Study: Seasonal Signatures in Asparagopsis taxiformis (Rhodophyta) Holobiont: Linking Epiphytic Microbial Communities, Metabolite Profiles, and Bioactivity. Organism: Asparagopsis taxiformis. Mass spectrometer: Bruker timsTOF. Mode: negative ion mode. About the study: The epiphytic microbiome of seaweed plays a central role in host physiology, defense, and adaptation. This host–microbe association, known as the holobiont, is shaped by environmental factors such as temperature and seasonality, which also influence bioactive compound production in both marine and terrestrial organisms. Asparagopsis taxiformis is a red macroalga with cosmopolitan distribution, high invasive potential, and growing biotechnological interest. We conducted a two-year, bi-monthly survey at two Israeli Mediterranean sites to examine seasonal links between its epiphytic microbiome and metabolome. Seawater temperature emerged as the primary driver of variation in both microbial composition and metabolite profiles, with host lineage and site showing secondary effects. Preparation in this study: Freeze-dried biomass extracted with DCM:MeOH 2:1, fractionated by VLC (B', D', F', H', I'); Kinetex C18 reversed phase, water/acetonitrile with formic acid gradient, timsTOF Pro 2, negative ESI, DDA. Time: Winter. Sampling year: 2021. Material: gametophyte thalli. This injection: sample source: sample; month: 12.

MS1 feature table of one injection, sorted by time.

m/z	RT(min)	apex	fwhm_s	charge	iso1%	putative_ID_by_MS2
373.2030	9.01	7.3e3	8	-	-
485.3486	9.01	3.9e3	7	-	-
455.3532	9.01	3.8e3	7	-	-
447.2377	9.01	2.8e3	50	-	-
690.2832	9.07	2.0e4	36	-	-
658.2771	9.07	8.4e3	18	1	36
355.3220	9.07	4.0e3	6	-	-
672.2928	9.09	6.0e3	18	1	32
303.2329	9.15	4.1e4	9	1	23
172.9104	9.15	4.0e4	18	-	-
188.9053	9.15	9.2e3	12	-	-
186.9260	9.15	6.7e3	11	-	-
331.2656	9.15	4.9e3	7	-	-
355.2855	9.15	4.7e3	7	-	-
281.2486	9.18	8.7e6	9	1	20
611.5424	9.18	4.5e4	7	1	48
585.4862	9.18	2.3e4	6	-	-
656.9897	9.18	2.0e4	11	1	23
689.5207	9.18	1.8e4	7	1	48
281.4903	9.18	1.2e4	6	-	-
281.7260	9.18	1.1e4	6	-	-
621.0136	9.18	1.0e4	9	-	-
339.2072	9.18	1.0e4	9	-	-
281.5102	9.18	9.1e3	6	-	-
281.6179	9.18	8.8e3	6	-	-
281.4687	9.18	8.7e3	6	-	-
363.2515	9.18	8.6e3	7	-	-
281.5314	9.18	8.0e3	7	-	-
281.6597	9.18	7.7e3	6	-	-
281.6809	9.18	6.4e3	7	-	-
755.6407	9.18	5.4e3	7	-	-
281.9585	9.18	5.1e3	7	-	-
282.1358	9.18	4.9e3	7	-	-
282.0656	9.18	4.7e3	7	-	-
341.2044	9.18	4.1e3	7	-	-
624.9641	9.18	3.9e3	11	-	-
399.2183	9.18	3.8e3	9	-	-
688.3145	9.18	3.7e3	26	-	-
623.0106	9.18	3.6e3	9	-	-
626.9611	9.18	3.0e3	7	-	-
126.9049	9.21	1.3e6	18	-	-
321.2411	9.21	1.5e4	9	1	22
349.2362	9.21	1.2e4	11	1	23
676.2717	9.21	8.8e3	33	1	30
446.2415	9.21	7.4e3	41	-	-
281.5832	9.21	6.9e3	7	-	-
196.8428	9.21	5.4e3	28	-	-
281.7871	9.21	5.0e3	7	-	-
521.3333	9.21	4.0e3	7	-	-
198.8398	9.21	3.7e3	28	-	-
295.2643	9.24	1.3e4	9	1	24
737.4512	9.24	1.0e4	7	-	-
465.3372	9.24	4.0e3	25	1	37
499.3635	9.27	3.8e4	9	1	32	C28H51O7-
700.3236	9.27	3.6e4	26	1	31
695.3116	9.27	1.6e4	5	-	-
683.4947	9.27	9.9e3	9	1	43
516.2876	9.27	4.1e3	30	1	37
669.4775	9.27	3.2e3	11	-	-
666.3021	9.27	2.8e3	27	1	48
686.3081	9.33	5.7e4	25	1	31
415.3062	9.33	3.0e4	7	1	22
288.7785	9.33	2.2e4	11	-	-
639.4686	9.33	1.6e4	9	1	35
818.8629	9.33	9.2e3	7	-	-
820.8591	9.33	8.9e3	5	-	-
401.2902	9.33	8.3e3	7	-	-
782.8863	9.33	7.7e3	5	-	-
290.7753	9.33	7.6e3	11	-	-
680.3171	9.33	5.5e3	23	-	-
784.8834	9.33	4.7e3	5	-	-
750.8602	9.33	3.9e3	7	-	-
625.4533	9.33	3.7e3	9	-	-
766.9357	9.33	2.9e3	7	-	-
407.2654	9.39	1.0e5	64	-	-
307.2644	9.39	4.9e4	7	1	24
525.3792	9.39	3.9e4	8	1	34	C30H53O7-
595.4424	9.39	1.3e4	8	1	30
443.2419	9.43	5.9e4	43	1	30
467.2865	9.43	2.5e4	57	1	34
785.5623	9.43	3.5e3	7	-	-
269.2487	9.48	2.7e5	9	1	19
408.2676	9.48	2.9e4	64	-	-
453.2707	9.48	2.8e4	37	1	29
409.2649	9.48	1.1e4	65	1	25
659.0044	9.48	6.9e3	11	-	-
551.4165	9.48	6.3e3	10	1	34
553.1355	9.48	6.0e3	9	-	-
599.5436	9.48	3.1e3	12	-	-
741.5369	9.51	9.2e3	9	1	40
727.5209	9.51	5.1e3	9	-	-
661.0030	9.51	4.4e3	11	-	-
479.3741	9.54	1.1e4	7	-	-
697.5104	9.57	2.1e4	9	1	39
242.1764	9.57	2.1e4	11	-	-
157.1235	9.57	1.2e4	15	-	-
683.4946	9.57	9.2e3	9	1	43
669.4581	9.57	7.6e3	7	1	48
673.4669	9.57	4.1e3	9	-	-
282.2805	9.57	2.8e3	13	-	-
765.4820	9.60	1.7e5	7	1	42
658.2775	9.60	2.9e4	13	1	28
672.2929	9.60	1.6e4	11	1	34
652.2871	9.60	3.4e3	11	-	-
219.1390	9.63	5.3e4	9	1	13
653.4840	9.63	2.9e4	9	1	36
281.1396	9.63	1.2e4	9	-	-
295.1552	9.63	1.0e4	11	-	-
639.4689	9.63	9.2e3	9	-	-
629.4393	9.63	4.1e3	9	-	-
720.2944	9.66	3.8e3	11	-	-
591.4630	9.66	3.7e3	40	1	47
695.4720	9.66	3.1e3	7	-	-
605.4780	9.66	2.8e3	36	1	52
381.2286	9.69	2.2e4	7	-	-
395.3169	9.69	2.9e3	10	-	-
295.2643	9.72	1.3e5	12	1	21
609.4578	9.72	2.4e4	7	1	30
595.4423	9.72	5.7e3	10	-	-
799.5780	9.72	5.5e3	9	-	-
785.5618	9.72	5.3e3	7	-	-
585.4135	9.72	2.8e3	7	-	-
755.5519	9.81	1.2e4	9	1	39
741.5364	9.81	8.6e3	9	1	48
369.3008	9.84	2.1e5	9	1	24
459.3263	9.84	1.0e4	14	1	34
565.4318	9.84	8.2e3	9	-	-
505.3318	9.84	3.0e3	12	-	-
339.3269	9.87	2.9e4	11	1	25
711.5260	9.87	1.9e4	9	1	41
697.5105	9.87	1.3e4	9	1	38
687.4817	9.87	5.7e3	9	1	46
783.5259	9.87	4.2e3	13	1	41
769.5094	9.87	3.7e3	15	1	51
672.2929	9.90	2.8e4	9	1	32
332.2970	9.90	4.5e3	17	-	-
686.3085	9.93	2.2e5	15	1	30
700.3243	9.93	9.0e4	15	1	35
658.2773	9.93	6.0e4	11	1	29
417.3222	9.93	4.8e4	7	1	29
403.3068	9.93	1.8e4	7	1	26
676.2791	9.93	1.6e4	13	1	29
516.2881	9.93	1.6e4	15	1	27
640.3030	9.93	1.2e4	17	1	33
476.2757	9.93	6.5e3	15	1	31
488.2571	9.93	6.4e3	9	-	-
496.2822	9.93	6.3e3	15	1	35
391.0212	9.93	6.1e3	15	-	-
393.2775	9.93	5.8e3	6	-	-
556.3014	9.93	5.1e3	13	1	29
612.2722	9.93	4.8e3	9	-	-
680.3174	9.93	4.5e3	18	1	34
405.0368	9.93	4.3e3	15	-	-
648.2487	9.93	4.0e3	9	-	-
666.3031	9.93	3.7e3	17	1	48
305.0035	9.93	3.2e3	15	-	-
283.2645	9.96	6.8e6	7	1	19
613.5599	9.96	8.8e4	7	1	44
667.5005	9.96	2.4e4	9	1	37
757.6559	9.96	1.1e4	7	-	-
351.2520	9.96	8.8e3	9	-	-
924.5741	9.96	8.5e3	7	-	-
441.2627	9.96	7.5e3	73	1	32
297.2802	9.96	7.0e3	9	-	-
643.4557	9.96	6.6e3	9	-	-
341.2234	9.96	6.2e3	9	-	-
379.2523	9.96	5.4e3	7	-	-
365.2655	9.96	5.3e3	15	-	-
523.3478	9.96	4.2e3	7	-	-
793.5140	9.99	2.7e4	7	-	-
365.3427	10.02	5.5e4	11	1	28
383.3167	10.05	4.4e3	11	-	-
813.5948	10.05	3.9e3	11	-	-
799.5777	10.05	3.8e3	11	-	-
309.2803	10.08	3.1e5	7	1	22
623.4745	10.08	1.6e4	9	1	39
527.3957	10.08	1.2e4	7	-	-
609.4582	10.08	5.4e3	13	-	-
599.4297	10.08	3.0e3	9	-	-
199.1704	10.08	2.9e3	67	-	-
755.5521	10.12	7.1e3	11	1	39
405.2860	10.12	6.0e3	83	1	36
445.3687	10.15	4.4e4	9	1	32
949.6100	10.15	8.0e3	11	1	51
935.5942	10.15	7.6e3	11	1	57
769.5673	10.15	6.2e3	9	1	46
165.0410	10.15	3.9e3	8	-	-
239.0604	10.15	3.6e3	11	-	-
889.5882	10.15	2.8e3	13	-	-
459.3266	10.21	1.2e4	9	-	-
451.2930	10.24	9.9e3	105	-	-
725.5414	10.24	8.7e3	17	1	47
720.2944	10.24	8.2e3	11	-	-
711.5262	10.24	7.6e3	15	-	-
328.2864	10.24	5.1e3	9	-	-
701.4981	10.24	3.4e3	17	1	51
335.2957	10.27	8.4e3	9	-	-
126.9221	10.27	6.7e3	11	-	-
124.9245	10.27	6.6e3	13	-	-
579.4473	10.27	6.4e3	9	-	-
376.2964	10.30	2.5e4	68	-	-
182.9888	10.30	4.4e3	124	-	-
311.2957	10.33	2.8e4	7	-	-
377.2948	10.33	5.5e3	66	1	27
477.3584	10.36	6.4e3	8	-	-
389.3092	10.39	1.5e5	82	1	28
375.2937	10.39	9.2e4	66	-	-
459.3265	10.39	2.5e4	8	1	37
329.2884	10.42	1.0e5	50	1	26
681.5159	10.42	1.1e4	13	1	38
657.4693	10.42	4.7e3	13	1	37
397.3326	10.46	1.4e4	9	-	-
686.3087	10.49	9.8e4	15	1	32
297.2804	10.49	4.9e4	8	1	20
700.3244	10.49	3.7e4	15	1	33
676.2779	10.49	7.3e3	17	1	32
795.5262	10.49	4.6e3	19	1	48
809.5421	10.49	4.1e3	17	1	69
669.4506	10.52	5.4e3	9	-	-
871.5566	10.52	4.5e3	9	1	50
885.5720	10.52	3.1e3	9	-	-
735.4476	10.52	3.0e3	8	-	-
365.3427	10.55	1.5e4	17	1	31
623.4745	10.55	4.1e3	9	-	-
423.3481	10.58	2.3e4	9	1	30
637.4900	10.58	9.6e3	9	1	38
331.2869	10.58	6.0e3	65	-	-
613.4456	10.58	3.2e3	9	-	-
668.3184	10.61	2.1e4	11	1	31
745.5107	10.61	1.3e4	9	1	50
417.3392	10.61	1.2e4	13	1	33
759.5273	10.61	1.2e4	11	1	42
463.3429	10.61	1.0e4	5	-	-
682.3338	10.61	8.7e3	11	1	35
477.3591	10.61	7.9e3	9	1	38
323.2960	10.61	7.0e3	15	-	-
961.6101	10.61	5.5e3	13	1	57
735.4819	10.61	5.1e3	11	1	47
975.6255	10.61	4.9e3	13	1	58
834.6467	10.61	3.8e3	38	1	58
951.5824	10.61	2.8e3	11	1	57
720.2950	10.64	5.4e3	9	1	28
570.5099	10.64	2.9e3	11	-	-
365.2849	10.67	4.0e4	13	1	27
411.2904	10.67	8.9e3	13	1	36
832.3235	10.67	5.0e3	32	1	44
112.9857	10.70	2.1e4	54	-	-
459.3267	10.70	1.3e4	9	-	-
569.4072	10.70	5.5e3	11	1	37
818.3076	10.70	5.4e3	30	1	37
307.1957	10.70	3.8e3	80	-	-
593.4654	10.70	3.0e3	19	-	-
326.2704	10.74	2.7e4	9	1	24
831.6748	10.74	9.0e3	75	1	68
736.2882	10.74	7.6e3	11	1	34
695.4277	10.74	7.5e3	9	1	46
547.4220	10.74	6.9e3	82	-	-
409.3112	10.74	6.1e3	8	-	-
282.2804	10.74	6.0e3	11	-	-
344.2810	10.74	5.3e3	11	1	34
775.5567	10.74	4.4e3	19	1	55
789.5719	10.74	3.7e3	21	1	46
726.2597	10.74	3.0e3	15	-	-
519.3907	10.77	3.0e5	83	1	38
687.5784	10.77	1.6e5	65	-	-
654.3026	10.77	2.6e4	9	-	-
562.4842	10.77	1.4e4	11	1	46
505.3325	10.77	9.1e3	8	-	-
162.9825	10.77	8.2e3	8	-	-
598.4605	10.77	7.5e3	11	1	38
395.3895	10.77	7.3e3	17	1	29
608.4895	10.77	6.6e3	9	1	37
130.9443	10.77	4.7e3	36	-	-
725.5408	10.77	4.3e3	11	-	-
739.5568	10.77	4.1e3	13	1	55
403.3249	10.77	3.8e3	77	1	29
759.6177	10.77	3.5e3	58	-	-
621.4798	10.77	3.2e3	40	-	-
691.5803	10.77	3.2e3	65	-	-
534.3025	10.77	3.2e3	8	-	-
216.8331	10.77	3.1e3	104	-	-
452.2941	10.77	3.1e3	107	-	-
501.4163	10.77	2.9e3	66	-	-
306.1995	10.80	1.0e4	77	-	-
663.4877	10.80	8.6e3	82	1	58
380.7141	10.80	7.3e3	51	-	-
161.1005	10.80	6.3e3	58	-	-
591.4631	10.80	3.0e3	24	1	44
607.4579	10.80	2.9e3	21	-	-
449.2945	10.83	4.8e4	93	1	38
771.5259	10.83	2.2e4	11	1	49
785.5420	10.83	1.8e4	11	1	46
479.3742	10.83	1.3e4	31	1	31
522.3926	10.83	9.8e3	83	-	-
761.4975	10.83	9.8e3	9	1	46
397.3324	10.83	6.4e3	11	-	-
653.5363	10.83	6.3e3	38	1	41
769.5475	10.83	5.7e3	15	1	44
713.4301	10.83	3.4e3	21	1	44
679.4772	10.83	3.3e3	8	1	63
336.3274	10.86	1.7e5	6	1	25
617.4823	10.86	1.1e5	75	1	49
593.3740	10.86	2.0e4	53	1	43
232.9250	10.86	5.7e3	9	-	-
454.2733	10.86	5.5e3	82	1	40
357.3197	10.86	3.3e3	50	-	-
548.4245	10.86	3.1e3	75	-	-
533.4063	10.89	1.4e5	57	1	41
641.5731	10.89	3.6e4	40	1	55
785.6695	10.89	2.9e4	53	1	64
580.3597	10.89	1.4e4	58	1	45
396.3484	10.89	1.4e4	8	-	-
715.6093	10.89	8.5e3	62	-	-
639.5207	10.89	7.9e3	33	1	37
665.5361	10.89	7.2e3	37	1	47
681.5170	10.89	6.3e3	9	1	46
172.9580	10.89	6.1e3	17	-	-
671.4866	10.89	5.9e3	8	-	-
695.5304	10.89	5.5e3	9	1	49
761.5780	10.89	5.4e3	62	1	71
701.5421	10.89	5.2e3	42	1	55
729.6255	10.89	5.1e3	49	1	59
467.2321	10.89	3.7e3	45	1	39
629.4914	10.89	2.8e3	19	1	54
473.3852	10.93	2.2e5	64	1	36
701.5939	10.93	9.0e4	49	1	53
484.3058	10.93	1.8e4	7	1	30
821.6458	10.93	8.7e3	28	1	65
611.3296	10.93	8.5e3	55	1	47
655.3057	10.93	8.4e3	7	1	22
597.3680	10.93	7.2e3	38	-	-
638.2872	10.93	5.9e3	15	1	35
411.3477	10.93	5.7e3	7	-	-
680.6197	10.93	5.4e3	34	1	44
523.2748	10.93	5.3e3	11	-	-
723.4544	10.93	4.9e3	64	1	61
737.4696	10.93	3.6e3	51	1	59
525.2731	10.93	3.6e3	9	-	-
537.3928	10.93	3.3e3	58	1	40
735.5271	10.93	3.0e3	55	1	59
718.3148	10.96	9.9e5	15	1	30
704.2991	10.96	9.4e5	15	1	32
312.2912	10.96	2.9e5	17	1	21
694.2704	10.96	2.2e5	13	1	30
509.3618	10.96	1.8e5	42	1	36
677.5496	10.96	9.3e4	26	1	51
688.5812	10.96	8.3e4	65	1	42
533.3521	10.96	5.5e4	45	1	41
423.0275	10.96	4.4e4	15	1	12
462.3591	10.96	4.0e4	8	1	28
239.0779	10.96	3.5e4	74	1	16
587.3394	10.96	3.1e4	61	1	40
653.4592	10.96	2.9e4	31	1	53
409.0118	10.96	2.1e4	15	1	11
598.2753	10.96	1.6e4	17	1	33
705.5803	10.96	7.4e3	26	1	51
165.0412	10.96	7.2e3	6	-	-
569.3293	10.96	6.8e3	22	1	36
578.2686	10.96	6.7e3	15	1	36
719.5506	10.96	4.0e3	22	1	46
313.0788	10.96	3.8e3	6	-	-
419.1513	10.96	3.8e3	139	-	-
755.5283	10.96	3.4e3	34	1	60
299.0448	10.96	3.3e3	92	-	-
873.5481	10.96	3.2e3	26	-	-
886.5602	10.96	3.2e3	25	1	62
657.3349	10.96	3.0e3	48	1	46
497.3280	10.96	2.9e3	9	-	-
731.4382	10.96	2.8e3	48	1	50
551.3627	10.99	2.0e4	45	1	45
365.1643	10.99	1.5e4	73	1	31
481.3323	10.99	9.6e3	13	-	-
658.2904	10.99	9.6e3	15	1	34
677.4492	10.99	7.9e3	45	1	65
716.6039	10.99	6.7e3	64	1	55
525.3105	10.99	4.2e3	60	1	41
221.0673	10.99	4.0e3	67	-	-
515.2818	10.99	3.5e3	68	-	-
732.3305	10.99	3.0e3	26	-	-
721.4964	10.99	2.9e3	29	1	46
539.3266	10.99	2.8e3	60	-	-
811.5130	11.02	8.2e4	11	1	50
579.3576	11.02	3.1e4	64	-	-
114.9341	11.02	7.6e3	50	-	-
705.4735	11.02	6.1e3	11	1	41
437.3635	11.02	6.0e3	6	-	-
118.9266	11.02	5.0e3	55	-	-
452.0183	11.02	4.5e3	9	-	-
598.3702	11.02	3.3e3	36	1	50
328.2855	11.02	3.0e3	11	-	-
857.4623	11.02	3.0e3	8	-	-
479.3051	11.02	2.8e3	57	-	-
903.4486	11.02	2.8e3	8	-	-
821.5417	11.05	4.0e5	11	1	50
835.5575	11.05	2.8e5	11	1	52
521.3919	11.05	3.9e4	83	-	-
775.5367	11.05	2.9e4	11	1	47
117.9287	11.05	1.8e4	50	-	-
648.3115	11.05	1.8e4	11	1	35
668.3182	11.05	1.4e4	9	1	36
